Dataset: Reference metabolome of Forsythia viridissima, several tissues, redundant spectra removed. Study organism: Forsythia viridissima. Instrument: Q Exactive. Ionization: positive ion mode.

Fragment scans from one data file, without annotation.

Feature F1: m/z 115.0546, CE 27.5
59.0500	17
65.0393	6
69.0343	6
69.0705	7
70.0660	20
87.0447	20
89.0392	20
115.0546	999

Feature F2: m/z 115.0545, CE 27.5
65.0394	8
70.0659	8
89.0392	19
115.0546	999

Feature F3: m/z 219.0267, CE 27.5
82.9979	472
98.9761	478
206.8053	422
219.0269	999

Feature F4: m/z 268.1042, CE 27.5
136.0620	999
268.1042	105

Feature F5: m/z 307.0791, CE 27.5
55.0686	21
58.0391	22
170.2026	24
260.3073	22
307.0787	999

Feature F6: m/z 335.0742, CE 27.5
69.0497	26
95.9500	29
278.8764	26
280.9052	27
335.0741	999

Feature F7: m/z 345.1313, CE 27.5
69.9553	15
69.9593	17
79.0549	11
85.0290	9
119.0476	8
200.1453	7
257.1059	8
345.1307	999

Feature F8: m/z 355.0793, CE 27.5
62.1195	67
69.7634	315
69.7675	156
98.2080	106
223.4657	70
266.3920	81
280.0839	83
355.0795	999

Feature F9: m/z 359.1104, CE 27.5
85.0287	42
98.9759	87
137.0601	72
158.9968	47
269.0784	75
306.7508	31
319.8607	35
328.9178	38
359.1102	999

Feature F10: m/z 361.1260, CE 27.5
66.6491	15
69.7291	82
98.2085	26
114.8366	19
124.1981	16
172.5204	18
241.6920	22
301.9264	21
361.1255	999

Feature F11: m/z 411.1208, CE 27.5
130.8890	417
315.0971	443
317.2476	389
371.3608	375
411.1201	999

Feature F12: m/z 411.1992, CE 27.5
67.0553	5
69.0342	5
70.9050	6
81.0706	10
85.0290	13
105.0190	6
127.0396	9
147.0439	7
150.0919	9
163.0393	14
164.0714	8
203.0528	15
213.1856	11
249.1492	9
249.2069	6
267.1096	6
347.1979	11
411.2027	999

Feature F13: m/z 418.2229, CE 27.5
91.0384	737
119.0865	709
167.0703	999
411.8956	917

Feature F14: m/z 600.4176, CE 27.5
81.0706	452
91.0549	580
93.0705	816
105.0703	999
107.0861	690
119.0859	970
121.1016	536
131.0858	564
133.1015	612
143.0857	620
145.1013	785
147.0807	490
157.1014	950
159.1173	462
165.0912	508
171.1170	542
221.1536	968
352.2395	684

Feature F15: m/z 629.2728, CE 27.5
67.0550	7
79.0551	5
81.0705	6
89.0604	6
91.0550	5
611.4656	5
629.2736	999

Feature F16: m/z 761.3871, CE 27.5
67.0550	26
70.9668	19
79.0549	13
81.0704	18
86.0971	23
91.0546	15
93.0706	14
95.0860	13
97.0446	10
97.0510	10
184.0730	17
378.9059	10
382.3539	13
450.1006	10
498.5929	11
546.3859	22
578.4155	13
761.3865	999

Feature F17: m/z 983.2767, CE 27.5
98.9759	129
158.9966	61
170.9967	76
182.9967	59
189.0072	56
197.0124	131
201.0072	170
215.0229	124
219.0179	128
237.0284	62
239.0229	60
241.0386	160
243.0180	76
259.0491	136
261.0284	249
279.0389	129
283.0491	128
565.1444	999

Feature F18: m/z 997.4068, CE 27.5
109.0289	39
121.0652	47
122.0366	44
137.0599	999
146.0727	41
149.0600	48
151.0755	260
177.0911	153
189.0910	35
237.1124	46
305.1176	137
323.1281	45
337.1440	56
355.1542	266
373.1648	388
397.1651	67
463.1756	62
481.1865	44
